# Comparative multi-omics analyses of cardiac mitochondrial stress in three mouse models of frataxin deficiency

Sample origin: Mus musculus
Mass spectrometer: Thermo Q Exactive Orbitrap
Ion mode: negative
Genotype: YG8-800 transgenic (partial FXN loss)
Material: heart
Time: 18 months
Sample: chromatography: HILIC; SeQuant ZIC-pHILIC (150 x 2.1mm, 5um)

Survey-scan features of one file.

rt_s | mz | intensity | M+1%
1133 | 131.036 | 4.0e5 | -
1133 | 180.041 | 4.0e5 | -
1133 | 161.047 | 4.0e5 | -
1133 | 112.999 | 3.9e5 | -
1133 | 156.041 | 3.9e5 | -
1133 | 194.057 | 3.8e5 | -
1133 | 137.047 | 3.3e5 | -
1133 | 149.036 | 3.3e5 | -
1133 | 121.052 | 3.2e5 | -
1133 | 165.042 | 3.2e5 | -
1133 | 134.047 | 3.2e5 | -
1133 | 193.073 | 3.2e5 | -
1133 | 170.057 | 3.1e5 | -
1133 | 166.026 | 3.0e5 | -
1133 | 133.052 | 3.0e5 | -
1133 | 162.031 | 3.0e5 | -
1133 | 133.041 | 3.0e5 | -
1133 | 162.067 | 3.0e5 | -
1133 | 176.046 | 2.9e5 | -
1133 | 169.025 | 2.9e5 | -
1133 | 157.062 | 2.8e5 | -
1133 | 142.014 | 2.7e5 | -
1133 | 208.073 | 2.7e5 | -
1133 | 111.056 | 2.7e5 | -
1133 | 234.976 | 2.7e5 | -
1133 | 221.025 | 2.6e5 | -
1133 | 177.078 | 2.5e5 | -
1133 | 94.030 | 2.5e5 | -
1133 | 205.073 | 2.4e5 | -
1133 | 198.052 | 2.3e5 | -
1133 | 128.046 | 2.2e5 | -
1133 | 165.030 | 2.2e5 | -
1133 | 151.062 | 2.1e5 | -
1133 | 135.056 | 2.0e5 | -
1133 | 138.020 | 1.9e5 | -
1133 | 157.052 | 1.9e5 | -
1133 | 209.068 | 1.9e5 | -
1133 | 187.062 | 1.9e5 | -
1133 | 192.078 | 1.9e5 | -
1133 | 167.057 | 1.8e5 | -
